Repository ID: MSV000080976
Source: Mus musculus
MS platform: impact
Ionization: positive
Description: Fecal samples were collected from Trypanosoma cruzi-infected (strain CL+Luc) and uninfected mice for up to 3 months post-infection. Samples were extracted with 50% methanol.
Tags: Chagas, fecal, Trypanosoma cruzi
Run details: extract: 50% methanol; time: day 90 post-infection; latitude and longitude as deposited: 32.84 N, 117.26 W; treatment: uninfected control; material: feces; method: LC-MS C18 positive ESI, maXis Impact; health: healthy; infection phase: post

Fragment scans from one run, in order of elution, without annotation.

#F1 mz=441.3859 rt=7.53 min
95.0891 9
105.0743 9
107.0883 11
109.1050 13
119.0885 9
121.1059 11
133.1052 16
135.1217 19
147.1223 13
149.1341 13
151.0792 9
159.1218 11
161.1378 18
163.1510 14
165.0948 100
166.0965 10
175.1507 9
189.1661 11
201.1682 15
203.1855 16
229.1982 14
233.1966 9

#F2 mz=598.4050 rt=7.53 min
87.0461 11
103.0434 18
108.0923 13
117.0947 32
123.0468 32
131.0741 11
137.1109 11
147.0487 16
157.1256 11
175.1359 25
233.1784 10
313.1974 9
319.2437 12
337.2574 16
389.3142 11
403.3607 26
462.2712 37
562.3690 21
562.8749 16
569.3721 17
595.2927 100
596.2952 65

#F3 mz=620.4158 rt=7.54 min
79.0685 7
87.0479 14
117.0948 32
131.0729 10
157.1222 13
165.0929 16
175.1352 17
233.1798 8
347.1746 8
351.9549 8
354.9425 7
393.9686 20
413.9765 10
415.9768 14
455.9936 15
457.9836 8
475.9919 18
477.9904 39
540.0068 100
541.0110 10
558.0175 28
591.3898 21

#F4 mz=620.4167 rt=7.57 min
79.0703 6
108.0903 6
117.0958 15
121.1049 8
148.0075 6
165.0940 100
175.1351 14
322.2745 8
331.9561 9
347.1704 9
393.9724 14
413.9884 8
415.9715 14
455.9921 10
463.2538 6
475.9934 9
477.9912 29
540.0092 57
541.0148 7
558.0170 22
591.3906 11
618.3937 7

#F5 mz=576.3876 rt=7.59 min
87.0485 68
99.0847 40
103.0423 54
108.0894 52
115.0789 24
117.0943 69
175.1361 100
186.1282 26
233.1797 45
255.1594 30
276.0662 83
277.2225 31
313.2004 33
318.1643 26
375.2192 30
433.2429 50
491.2854 50
547.3594 65
547.8665 45
549.3149 33
573.3753 48
574.3876 26

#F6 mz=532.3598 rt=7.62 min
87.0481 13
91.0595 12
117.0963 18
131.0754 29
133.1047 13
175.1336 13
496.3323 100
496.8307 77
497.3390 38

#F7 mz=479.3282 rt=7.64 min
133.1093 11
149.1014 15
165.0961 36
187.0385 28
205.1265 12
252.0733 11
287.2016 13
326.1844 10
327.1972 21
341.3150 16
395.2573 100
396.2619 38
461.3044 14

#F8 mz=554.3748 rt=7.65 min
99.0840 31
117.0950 28
132.1039 28
133.0913 54
145.0913 64
223.1104 32
313.2820 92
331.1853 39
389.2574 34
447.2537 42
525.3525 100
525.8643 63
526.3647 30

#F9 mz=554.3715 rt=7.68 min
87.0487 36
117.0955 48
131.0709 33
133.0917 39
145.0901 33
175.1407 29
217.0892 33
313.2741 32
447.2531 29
447.3064 33
448.2642 32
525.3572 100
525.8563 40
526.3539 39
551.3536 29

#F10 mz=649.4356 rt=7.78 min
59.0569 17
99.0835 21
103.0400 22
108.0915 35
115.0780 22
117.0940 39
133.0895 14
165.0950 43
175.1357 32
331.2121 14
389.2475 22
471.3831 100
472.3896 32
522.2975 13
620.4091 17
620.9118 25
637.3804 19
646.4389 20
646.4743 21
647.3757 22
647.4291 61

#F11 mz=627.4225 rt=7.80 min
87.0478 71
99.0852 32
103.0445 86
108.0889 77
117.0939 100
118.0996 33
131.0723 29
157.1256 51
165.0957 35
175.1377 64
205.1137 37
361.1873 62
389.2523 39
419.2220 81
447.2956 27
477.2670 33
591.8925 34
593.3448 79
598.4036 86
598.9049 72
624.0324 66
625.3787 29

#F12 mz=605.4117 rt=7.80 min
87.0478 2
99.0853 3
108.0906 2
115.0779 3
117.0957 6
137.0995 3
145.1059 2
157.1249 3
165.0942 100
166.0982 7
175.1356 4
233.1769 3
431.3906 9
433.2444 2
491.2837 3
603.4097 3

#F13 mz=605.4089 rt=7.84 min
95.0902 6
109.1035 6
117.0968 8
135.1226 8
157.1050 10
165.0944 100
175.1381 13
389.2516 6
431.3954 13
486.2630 6
576.3885 17
602.3876 8
603.4136 12

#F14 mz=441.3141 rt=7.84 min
95.0883 7
107.0893 4
109.1045 5
119.0884 8
121.1017 5
135.1224 7
147.1208 6
149.1007 5
149.1402 5
151.0793 100
152.0816 9
159.1215 5
161.1363 10
163.1134 4
165.0941 7
171.1216 5
177.0959 9
189.0935 6
191.1094 36
203.1099 5
205.1253 17
341.3118 5

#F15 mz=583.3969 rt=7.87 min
117.0937 21
123.1199 22
131.0778 21
145.0912 70
175.1351 41
313.2003 22
331.1773 21
331.2172 25
339.2906 40
395.3625 20
447.2633 20
545.3272 21
554.3715 100

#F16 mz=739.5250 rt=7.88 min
86.1010 72
116.0746 50
120.0848 55
175.1372 5
233.1691 33
234.1703 7
261.1632 13
262.1650 6
263.1421 100
264.1463 20
346.2756 20
347.2796 6
364.2870 19
459.3609 95
460.3634 28
461.3600 4
477.3704 14
478.3775 9
624.4360 7
625.4454 6
737.4904 38
737.9877 32

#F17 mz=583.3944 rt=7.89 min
117.0580 18
117.0936 24
131.0764 24
140.0756 19
145.0917 51
157.1060 20
175.1357 20
233.1790 20
281.1534 21
331.1775 24
339.2943 100
340.2960 28
389.2191 25
389.2535 18
447.2622 29
505.3003 32
554.3766 58
554.8754 38
563.3434 23

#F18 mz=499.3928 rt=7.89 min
155.0163 21
331.1262 18
332.1164 19
347.1712 21
347.2544 44
497.3270 53
497.3616 100

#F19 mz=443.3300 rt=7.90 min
95.0893 10
107.0890 6
109.1048 8
121.1051 4
123.0835 5
123.1213 5
147.1219 5
149.0992 11
149.1364 4
151.0785 100
152.0826 10
161.1375 6
165.0940 11
175.1509 5
177.0955 8
189.0919 7
191.1105 34
192.1145 9
203.1082 6
205.1260 34
206.1311 5
443.3348 7

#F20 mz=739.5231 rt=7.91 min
86.1008 33
87.0487 5
99.0841 4
108.0902 6
116.0743 26
117.0959 7
120.0852 32
157.1246 4
175.1368 4
233.1691 11
261.1616 6
263.1419 45
264.1467 9
346.2775 10
364.2886 8
459.3596 47
460.3633 14
461.3647 4
477.3720 8
624.4336 5
737.4873 100
737.9892 77

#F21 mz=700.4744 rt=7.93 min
81.0363 26
87.0486 41
89.0651 15
99.0844 41
108.0896 28
117.0953 100
131.0755 17
133.0904 43
137.1113 16
157.1264 28
158.0780 15
175.1372 63
177.1188 20
233.1775 24
234.1792 14
255.1612 18
306.2880 18
313.1996 18
333.1508 18
389.2494 21
671.4417 30
671.9464 16

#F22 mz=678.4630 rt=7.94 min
87.0487 54
99.0834 36
103.0412 18
108.0903 65
115.0803 13
117.0945 100
131.0732 18
133.0903 14
137.1113 13
157.1248 26
175.1355 67
186.1253 15
233.1787 27
291.2128 13
331.2092 16
347.1719 15
405.2095 23
579.3417 18
649.4388 20
675.4422 34

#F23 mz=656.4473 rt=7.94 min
87.0465 21
99.0844 38
103.0446 33
103.0797 29
108.0912 45
115.0786 30
117.0946 100
131.0746 35
137.1111 19
157.1269 46
175.1380 54
176.1405 21
233.1802 22
291.2207 22
419.2205 23
596.3925 23
620.4167 38
627.4378 28
627.9279 35
651.3866 20
653.3949 20
653.4471 21

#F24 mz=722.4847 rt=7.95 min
87.0491 58
99.0846 67
103.0434 44
117.0959 100
131.0759 63
144.0811 73
147.0688 49
157.1265 50
175.1396 88
233.1809 63
349.1864 50
465.2666 45
493.2530 45
581.3635 75
697.4291 42
719.4944 48

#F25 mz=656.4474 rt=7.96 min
87.0501 74
99.0847 40
103.0439 31
108.0904 50
117.0947 100
131.0740 25
137.1133 28
147.0680 19
157.1261 72
175.1354 83
233.1791 60
291.2191 22
313.2010 27
389.2557 35
447.2947 26
477.2650 24
620.4235 32
627.4228 29
627.9270 34
628.4263 31
653.3997 38
654.3923 28

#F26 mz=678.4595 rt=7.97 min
59.0548 36
87.0480 92
103.0460 32
108.0911 62
115.0780 44
117.0964 94
131.0738 50
133.0900 64
157.1075 52
157.1264 51
175.1358 100
186.1286 37
233.1779 56
347.1747 43
405.2101 35
435.2621 33
463.2519 40
579.3346 45
649.4353 93
649.9310 54
675.4439 52
676.4425 47

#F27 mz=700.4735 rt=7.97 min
99.0872 54
103.0421 42
108.0898 34
115.0776 27
117.0958 100
131.0731 59
157.1292 33
158.0785 44
175.1375 92
177.1179 52
233.1775 49
255.1601 52
313.2008 52
447.2900 43
623.3714 34
653.4308 30
671.9510 45

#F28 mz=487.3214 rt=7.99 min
95.0902 11
107.0888 6
109.1044 9
123.1213 11
151.0792 5
151.1136 6
154.0660 6
169.0893 5
175.1512 5
181.0880 5
189.0926 5
191.0736 6
195.1027 7
197.0843 100
198.0865 13
219.1054 7
223.1012 6
231.1044 10
233.1217 6
235.0973 7
237.1156 11
263.1282 5

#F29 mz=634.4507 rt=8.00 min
79.0701 21
81.0361 21
87.0483 92
99.0843 54
103.0400 20
108.0900 94
115.0782 23
117.0947 98
137.1103 40
157.1269 100
166.1312 20
175.1375 62
233.1759 36
313.2026 33
337.2329 19
353.2268 24
375.1985 25
433.2490 31
605.4119 47
607.3674 32
631.4528 54
632.4567 39

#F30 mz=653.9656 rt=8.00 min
87.0493 30
99.0853 34
108.0907 25
115.0805 43
117.0963 34
157.1272 31
175.1367 100
186.1327 23
231.1672 23
233.1791 58
303.1433 27
313.2170 24
361.1831 32
419.2260 40
593.3511 39
627.4221 45
627.9285 33
650.4363 48
650.9372 26
651.3887 38
651.4911 28
652.3904 40

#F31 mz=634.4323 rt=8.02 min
87.0492 50
99.0845 38
103.0407 41
108.0914 25
115.0789 26
117.0945 100
118.0949 14
157.1260 42
166.1323 19
175.1365 37
233.1759 50
337.2361 57
353.2323 26
375.2009 21
433.2447 19
491.2851 20
605.4037 27
605.9037 33
606.4169 19
631.4388 33
631.4613 41
632.4575 29

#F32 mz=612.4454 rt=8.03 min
87.0488 100
99.0828 23
108.0874 58
115.0806 33
117.0940 34
131.0762 22
132.1045 25
157.1289 30
175.1359 49
233.1792 24
552.3644 24
576.8870 27
583.3939 51
609.3434 52
610.3454 46

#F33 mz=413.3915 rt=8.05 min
121.1056 4
135.1228 6
149.0991 100
150.0752 4
150.1019 12
151.0799 28
152.0858 5
161.0979 4
161.1368 5
174.1043 4
175.1146 12
189.0929 4
189.1315 49
190.1340 4
191.1111 10
192.1117 4
231.0669 4

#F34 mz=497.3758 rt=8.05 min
133.0915 55
283.1770 73
322.3492 96
323.3553 68
495.3436 100

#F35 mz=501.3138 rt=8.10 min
279.0886 21
280.0917 3
294.2833 3
472.3080 2
483.3445 2
498.3608 2
499.3412 100

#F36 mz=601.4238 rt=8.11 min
87.0497 7
99.0860 7
115.0795 6
117.0591 18
117.0938 14
121.1061 7
140.0715 21
175.1381 6
291.2372 6
319.1978 19
325.2145 33
337.2074 100
338.2108 17
355.2186 13
389.2187 8
447.2588 14
448.2639 5
505.2977 11
563.3408 14
598.4146 6
599.4335 32
601.4227 16

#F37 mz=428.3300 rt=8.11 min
103.0600 5
107.0898 4
109.1038 4
120.0847 100
121.0881 7
149.0636 8
149.0968 8
151.0777 4
165.0938 33
166.0905 38
167.0955 4
177.0947 7

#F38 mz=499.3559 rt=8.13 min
163.0754 10
201.0510 10
203.0727 14
279.0904 21
441.2185 27
442.2203 10
481.3346 39
482.3262 19
483.3454 20
484.3503 15
496.3501 9
497.2807 100
497.3587 80

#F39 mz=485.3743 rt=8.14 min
161.1374 3
321.2791 40
322.2834 11
399.3296 4
482.2647 6
482.3663 12
483.2758 5
483.3795 100

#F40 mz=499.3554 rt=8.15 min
131.0898 14
274.0719 27
279.0883 13
441.2177 29
481.3316 12
496.3204 11
497.2811 100
497.3558 48

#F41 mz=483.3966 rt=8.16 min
321.2762 23
322.2838 5
341.3056 3
399.3250 11
400.3301 3
480.3119 11
481.2594 11
481.3655 100

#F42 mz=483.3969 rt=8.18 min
187.0390 4
321.2790 43
322.2791 13
331.2593 5
395.2916 4
399.3189 6
453.3645 7
454.3681 4
480.3199 10
481.2422 7
481.3653 100

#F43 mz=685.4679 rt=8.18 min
87.0485 51
99.0865 63
103.0421 48
108.0904 100
117.0944 97
131.0735 25
157.1257 75
163.1010 27
175.1366 90
226.0361 26
233.1767 61
303.1382 25
331.2115 31
419.2256 40
447.2931 38
477.2685 44
505.3434 28
535.3152 31
593.3506 24
651.3922 34
656.4418 61
656.9380 36

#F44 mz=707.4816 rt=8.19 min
99.0837 38
103.0432 31
115.0803 32
117.0934 100
131.0743 34
157.1077 33
157.1261 40
166.1329 30
175.1365 81
277.2212 27
291.2181 22
304.2637 87
331.2137 25
377.2131 23
389.2550 29
405.2083 30
637.3755 27
671.4494 29
695.4205 35
704.4647 35
705.4374 33
705.4931 27

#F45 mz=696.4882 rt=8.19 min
99.0830 19
101.0970 14
103.0444 44
115.0779 35
117.0951 100
118.0924 15
163.0995 14
175.1352 37
233.1772 23
308.3000 14
347.1706 35
405.2103 42
447.2912 14
463.2542 22
521.2888 35
579.3414 29
637.3835 38
638.3798 17
693.4419 74
693.9551 21
694.4339 24
694.9387 15

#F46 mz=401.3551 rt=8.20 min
81.0741 7
97.0690 63
107.0898 7
109.0687 100
109.1049 8
110.0722 7
121.1045 9
123.0844 17
123.1200 6
133.1052 7
135.1200 9
145.1052 7
147.1203 8
149.1362 8
159.1206 7
161.1360 9
177.1305 8
271.2085 6
299.2401 16
365.3224 9
383.3332 23
384.3354 8

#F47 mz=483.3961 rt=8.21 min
187.0404 12
194.1330 5
321.2789 44
341.3210 5
399.3277 5
453.3742 21
454.3784 10
480.3271 8
481.2950 10
481.3685 100

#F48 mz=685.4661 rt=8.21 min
87.0470 93
99.0846 31
103.0428 37
108.0908 67
115.0790 51
117.0944 63
131.0737 39
157.1248 51
175.1354 97
233.1792 34
255.1596 34
401.3439 100
419.2218 33
447.3007 53
477.2650 36
505.3304 47
535.3060 37
593.3492 40
656.4398 33
656.9426 39
681.4401 44
683.4887 46

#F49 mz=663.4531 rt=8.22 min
87.0475 42
99.0849 56
101.1002 21
103.0420 46
108.0913 73
115.0774 38
117.0947 88
157.1258 61
175.1367 60
233.1781 39
313.2026 25
375.2041 29
389.2494 30
433.2394 40
491.2880 46
634.4304 52
634.9298 38
661.4575 100

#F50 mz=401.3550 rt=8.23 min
81.0749 6
95.0897 9
97.0691 65
107.0890 7
109.0688 100
109.1047 8
110.0721 8
121.1050 9
123.0841 17
133.1050 7
135.1205 8
145.1047 6
147.1207 8
149.1361 8
159.1209 8
161.1357 7
173.1362 5
177.1306 8
271.2074 5
299.2396 13
365.3222 7
383.3326 21

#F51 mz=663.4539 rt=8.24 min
87.0464 28
89.0632 26
99.0847 75
103.0429 48
108.0910 34
115.0790 35
117.0949 88
157.1261 36
175.1382 64
186.1271 32
233.1784 25
313.2032 27
375.1973 28
433.2419 36
491.2831 45
549.3173 35
607.3723 34
634.4166 31
634.9318 32
660.4404 59
660.7670 35
661.4641 100

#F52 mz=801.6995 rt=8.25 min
87.0493 3
97.0692 4
108.0910 2
109.0690 6
117.0947 3
157.1263 3
175.1374 3
233.1795 2
299.2358 3
367.3355 3
383.3340 11
384.3366 6
401.2265 2
401.3430 100
402.3454 26
403.3514 4
798.5334 3

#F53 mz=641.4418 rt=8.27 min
108.0889 25
115.0783 38
117.0955 100
233.1732 25
313.2003 39
331.2195 37
447.2554 24
563.3369 25
581.3834 35
581.7296 39
612.4059 72
612.9164 47

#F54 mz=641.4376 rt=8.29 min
99.0850 43
108.0917 30
115.0830 31
117.0954 76
157.1087 27
175.0995 28
175.1379 59
186.1287 38
233.1765 50
331.1833 52
389.2373 37
447.2633 34
505.3024 27
542.2504 23
581.3798 31
612.4116 100
612.9128 77
613.4181 26
621.3909 36
639.3754 23

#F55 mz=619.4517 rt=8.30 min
87.0454 9
99.0836 13
108.0914 10
115.0806 9
117.0963 23
157.1258 15
175.0990 9
175.1367 18
331.9545 10
351.9635 9
353.9617 9
393.9695 16
413.9767 9
455.9887 21
457.9777 10
475.9909 12
477.9899 32
540.0048 100
558.0159 23
583.3994 21
584.4065 9
616.4625 12

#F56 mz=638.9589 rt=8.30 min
99.0852 28
117.0943 100
133.0902 41
157.1292 31
175.1369 33
306.2845 26
313.2054 25
389.2169 26
389.2535 32
447.2494 25
505.2897 25
542.2531 27
581.2472 33
612.4172 72
612.9150 45
621.3855 27
635.4222 56
635.7409 50
635.9271 41
636.0703 43
636.4070 44
637.3847 30

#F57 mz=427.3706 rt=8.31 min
107.0884 2
123.0846 2
135.0850 4
137.0992 6
149.0998 15
163.1148 7
165.0945 100
166.0972 7
175.1145 3
177.0931 10
178.0983 3
189.0908 3
189.1281 2
191.1080 11
203.1123 8
203.1454 4
205.1257 9
217.1223 3
219.1405 5
231.1411 5
233.1585 3
245.1588 2

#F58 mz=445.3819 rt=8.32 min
149.1002 15
149.1343 5
163.1152 13
165.0952 100
166.0961 11
173.1003 4
175.1143 6
177.0925 15
187.1524 4
189.0952 7
189.1313 4
191.1083 16
201.1332 3
203.1108 9
205.1257 23
206.1294 4
217.1236 3
219.1378 6
221.0511 8
231.1407 8
427.3574 10
428.3629 5

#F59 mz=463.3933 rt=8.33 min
97.1052 3
149.0997 14
163.1150 9
165.0944 100
166.0981 11
175.1131 3
177.0952 11
189.0945 4
189.1287 4
191.1095 13
201.1305 4
203.1084 10
203.1452 4
205.1251 19
206.1283 5
219.1401 5
231.1405 8
233.1548 3
345.2816 4
399.3320 3
427.3582 25
428.3615 9

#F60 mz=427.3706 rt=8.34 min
95.0895 3
109.1059 6
137.1010 8
139.0763 4
145.1056 3
149.1013 12
149.1368 3
159.1210 3
161.0991 2
163.1160 8
165.0945 100
166.0981 9
176.0872 3
177.0947 14
189.0941 3
191.1099 12
203.1104 9
204.1142 2
205.1257 17
206.1288 3
219.1439 4
231.1423 3
